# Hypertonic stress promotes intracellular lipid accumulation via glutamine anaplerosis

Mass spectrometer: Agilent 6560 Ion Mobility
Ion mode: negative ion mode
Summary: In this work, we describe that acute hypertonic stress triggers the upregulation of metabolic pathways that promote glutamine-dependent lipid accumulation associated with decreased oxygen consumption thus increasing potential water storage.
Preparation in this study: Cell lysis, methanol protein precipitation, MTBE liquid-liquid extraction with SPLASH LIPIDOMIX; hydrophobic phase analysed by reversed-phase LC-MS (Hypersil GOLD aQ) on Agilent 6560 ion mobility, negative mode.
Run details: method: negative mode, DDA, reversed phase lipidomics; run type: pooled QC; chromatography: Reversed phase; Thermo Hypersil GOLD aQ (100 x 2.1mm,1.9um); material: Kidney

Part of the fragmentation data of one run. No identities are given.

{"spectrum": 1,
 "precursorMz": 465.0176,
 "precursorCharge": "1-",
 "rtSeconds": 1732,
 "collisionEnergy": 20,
 "mz": [137.095, 231.004, 234.093, 241.031, 274.001, 300.986, 341.004, 377.422, 425.860, 465.023],
 "intensity": [66, 52, 29, 49, 70, 84, 58, 72, 26, 100]}

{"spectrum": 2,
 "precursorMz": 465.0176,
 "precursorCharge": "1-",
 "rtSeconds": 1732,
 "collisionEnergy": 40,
 "mz": [153.070, 168.986, 176.221, 178.011, 185.025, 193.011, 258.935, 269.002, 272.984, 320.996],
 "intensity": [88, 44, 62, 51, 68, 100, 44, 61, 63, 84]}

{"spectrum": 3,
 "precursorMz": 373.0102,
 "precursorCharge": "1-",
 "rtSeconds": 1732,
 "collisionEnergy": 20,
 "mz": [140.993, 141.089, 173.934, 180.987, 232.983, 236.998, 248.996, 252.994, 284.992, 302.061],
 "intensity": [52, 50, 47, 59, 50, 30, 60, 63, 45, 100]}

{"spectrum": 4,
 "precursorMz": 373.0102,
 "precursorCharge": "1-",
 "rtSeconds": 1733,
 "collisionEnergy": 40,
 "mz": [126.945, 154.989, 186.100, 198.996, 206.986, 216.985, 253.006, 294.975, 332.078, 356.286],
 "intensity": [9, 89, 9, 38, 100, 40, 60, 78, 12, 20]}

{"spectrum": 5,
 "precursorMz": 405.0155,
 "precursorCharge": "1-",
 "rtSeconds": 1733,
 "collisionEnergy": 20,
 "mz": [103.973, 200.072, 219.912, 240.988, 278.984, 281.002, 300.987, 326.971, 344.974, 364.981],
 "intensity": [48, 92, 57, 94, 40, 80, 100, 93, 45, 38]}

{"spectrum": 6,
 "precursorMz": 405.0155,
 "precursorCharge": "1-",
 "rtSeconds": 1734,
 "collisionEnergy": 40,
 "mz": [140.993, 152.159, 229.006, 240.990, 267.975, 278.985, 284.053, 286.096, 289.300, 335.683],
 "intensity": [59, 6, 52, 100, 11, 63, 6, 7, 19, 6]}

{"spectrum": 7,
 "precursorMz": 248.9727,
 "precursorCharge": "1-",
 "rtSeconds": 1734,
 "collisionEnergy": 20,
 "mz": [139.010, 228.989, 248.974],
 "intensity": [2, 28, 100]}

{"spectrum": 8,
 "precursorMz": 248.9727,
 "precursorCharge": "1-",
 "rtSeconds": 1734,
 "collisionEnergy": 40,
 "mz": [160.999, 161.024, 161.050, 178.992],
 "intensity": [100, 8, 4, 51]}

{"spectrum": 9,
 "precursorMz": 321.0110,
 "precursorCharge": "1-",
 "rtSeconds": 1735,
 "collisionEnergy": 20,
 "mz": [109.922, 119.011, 130.993, 190.064, 218.986, 219.204, 236.993, 240.986, 252.961, 260.992],
 "intensity": [16, 48, 54, 18, 100, 13, 37, 68, 88, 22]}

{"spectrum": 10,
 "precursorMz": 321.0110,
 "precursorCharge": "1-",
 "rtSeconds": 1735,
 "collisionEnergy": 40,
 "mz": [116.998, 121.835, 128.888, 162.949, 212.996, 222.991, 224.279, 241.763, 261.734, 279.304],
 "intensity": [69, 7, 22, 7, 41, 100, 7, 7, 17, 13]}

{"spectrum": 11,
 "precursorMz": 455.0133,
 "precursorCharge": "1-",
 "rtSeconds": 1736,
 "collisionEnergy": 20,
 "mz": [112.988, 137.060, 283.006, 290.984, 291.030, 327.007, 331.003, 357.007, 395.035, 414.997],
 "intensity": [98, 33, 52, 80, 33, 73, 72, 65, 45, 100]}

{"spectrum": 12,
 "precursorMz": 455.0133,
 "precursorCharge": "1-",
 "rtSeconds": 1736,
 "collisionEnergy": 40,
 "mz": [182.988, 192.855, 210.984, 232.999, 240.994, 255.128, 264.262, 290.986, 416.342, 425.193],
 "intensity": [79, 6, 67, 11, 44, 8, 100, 78, 11, 24]}

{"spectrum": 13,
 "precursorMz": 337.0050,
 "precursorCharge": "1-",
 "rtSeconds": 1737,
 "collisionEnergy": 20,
 "mz": [113.103, 154.994, 166.791, 166.994, 205.157, 205.822, 228.991, 266.987, 302.122, 308.079],
 "intensity": [15, 23, 8, 100, 13, 8, 75, 64, 7, 7]}

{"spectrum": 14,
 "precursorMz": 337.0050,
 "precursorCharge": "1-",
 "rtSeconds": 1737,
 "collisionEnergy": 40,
 "mz": [102.901, 123.998, 140.989, 168.168, 194.165, 196.064, 212.879, 229.979, 233.791, 257.019],
 "intensity": [10, 62, 100, 17, 12, 14, 15, 12, 14, 10]}

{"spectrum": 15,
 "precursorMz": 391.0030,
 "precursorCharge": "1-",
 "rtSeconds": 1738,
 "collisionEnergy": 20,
 "mz": [159.854, 180.986, 201.046, 216.984, 219.030, 256.925, 260.998, 266.989, 286.997, 287.062],
 "intensity": [100, 95, 9, 18, 92, 22, 54, 86, 66, 20]}

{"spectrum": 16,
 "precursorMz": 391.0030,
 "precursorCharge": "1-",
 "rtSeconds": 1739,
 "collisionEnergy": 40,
 "mz": [127.016, 210.996, 216.988, 226.995, 234.000, 240.989, 249.986, 278.986, 282.760, 315.693],
 "intensity": [100, 21, 76, 51, 16, 55, 43, 74, 14, 48]}

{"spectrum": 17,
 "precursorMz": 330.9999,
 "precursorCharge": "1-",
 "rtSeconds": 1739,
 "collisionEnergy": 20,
 "mz": [108.985, 163.028, 168.993, 211.173, 216.987, 237.953, 254.271, 290.984, 291.188, 313.843],
 "intensity": [45, 21, 66, 45, 25, 39, 26, 100, 32, 22]}

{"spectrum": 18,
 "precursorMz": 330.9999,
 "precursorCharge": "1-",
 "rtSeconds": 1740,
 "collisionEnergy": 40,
 "mz": [147.933, 202.984, 210.794, 216.976, 233.255, 237.272, 284.787, 301.210, 313.011, 323.042],
 "intensity": [26, 100, 17, 42, 23, 36, 20, 26, 18, 17]}

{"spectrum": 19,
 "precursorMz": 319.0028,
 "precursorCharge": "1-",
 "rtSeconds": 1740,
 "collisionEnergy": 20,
 "mz": [138.884, 144.989, 182.985, 194.987, 218.993, 259.000, 278.991, 279.833, 281.015, 298.989],
 "intensity": [13, 61, 58, 84, 88, 20, 45, 15, 12, 100]}

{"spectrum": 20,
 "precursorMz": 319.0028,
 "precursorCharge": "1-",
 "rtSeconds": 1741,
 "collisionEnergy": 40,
 "mz": [104.907, 116.995, 128.995, 137.057, 141.944, 161.111, 166.990, 188.195, 191.204, 230.739],
 "intensity": [6, 53, 100, 7, 6, 10, 45, 7, 30, 8]}

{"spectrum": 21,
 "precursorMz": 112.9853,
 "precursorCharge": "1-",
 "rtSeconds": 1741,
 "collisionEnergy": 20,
 "mz": [112.650],
 "intensity": [100]}

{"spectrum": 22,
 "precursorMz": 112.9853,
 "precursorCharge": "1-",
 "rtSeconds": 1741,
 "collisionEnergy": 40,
 "mz": [104.946, 107.328, 107.407],
 "intensity": [60, 92, 100]}

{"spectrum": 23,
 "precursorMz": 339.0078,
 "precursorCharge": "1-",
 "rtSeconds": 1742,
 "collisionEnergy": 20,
 "mz": [125.057, 132.065, 175.050, 216.987, 230.988, 254.983, 267.701, 268.996, 278.978, 298.988],
 "intensity": [24, 88, 10, 28, 24, 22, 11, 47, 17, 100]}

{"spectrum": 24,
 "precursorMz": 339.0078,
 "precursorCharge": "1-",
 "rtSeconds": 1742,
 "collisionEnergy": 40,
 "mz": [116.049, 132.992, 133.046, 188.104, 208.941, 216.984, 217.269, 229.992, 246.193, 330.932],
 "intensity": [6, 100, 6, 6, 8, 19, 5, 16, 6, 6]}

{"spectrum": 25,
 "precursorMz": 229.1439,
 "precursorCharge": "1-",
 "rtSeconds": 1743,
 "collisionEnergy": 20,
 "mz": [122.008, 129.853, 132.857, 161.002, 161.142, 174.949, 178.005, 178.995, 184.794, 225.823],
 "intensity": [8, 6, 9, 100, 7, 6, 4, 83, 6, 7]}

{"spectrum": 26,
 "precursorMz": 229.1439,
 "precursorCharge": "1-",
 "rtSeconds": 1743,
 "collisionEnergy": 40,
 "mz": [117.967, 126.140, 132.925, 141.071, 157.052, 159.887, 162.128, 187.123, 201.831, 211.264],
 "intensity": [100, 47, 54, 66, 44, 53, 41, 53, 41, 53]}

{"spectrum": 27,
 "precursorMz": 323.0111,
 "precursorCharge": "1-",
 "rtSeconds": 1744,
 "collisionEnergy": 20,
 "mz": [108.991, 146.815, 167.794, 172.983, 195.116, 204.993, 227.870, 259.008, 260.840, 302.992],
 "intensity": [100, 11, 23, 73, 19, 65, 12, 66, 24, 22]}

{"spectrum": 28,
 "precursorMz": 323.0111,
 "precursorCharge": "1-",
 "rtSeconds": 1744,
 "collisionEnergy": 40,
 "mz": [121.958, 126.089, 143.068, 146.920, 186.999, 214.994, 217.859, 233.095, 253.226, 305.120],
 "intensity": [9, 9, 9, 9, 100, 49, 10, 9, 9, 12]}

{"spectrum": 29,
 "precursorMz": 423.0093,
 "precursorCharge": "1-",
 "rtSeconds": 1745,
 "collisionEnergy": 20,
 "mz": [101.002, 137.001, 226.961, 228.988, 273.266, 278.982, 299.980, 318.998, 342.991, 407.090],
 "intensity": [32, 92, 29, 37, 19, 100, 36, 30, 33, 45]}

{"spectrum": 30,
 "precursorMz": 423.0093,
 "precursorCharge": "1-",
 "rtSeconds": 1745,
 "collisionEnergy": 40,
 "mz": [146.990, 183.023, 192.991, 196.012, 249.867, 274.997, 278.985, 291.134, 302.983, 377.719],
 "intensity": [22, 14, 32, 18, 11, 12, 100, 5, 36, 8]}
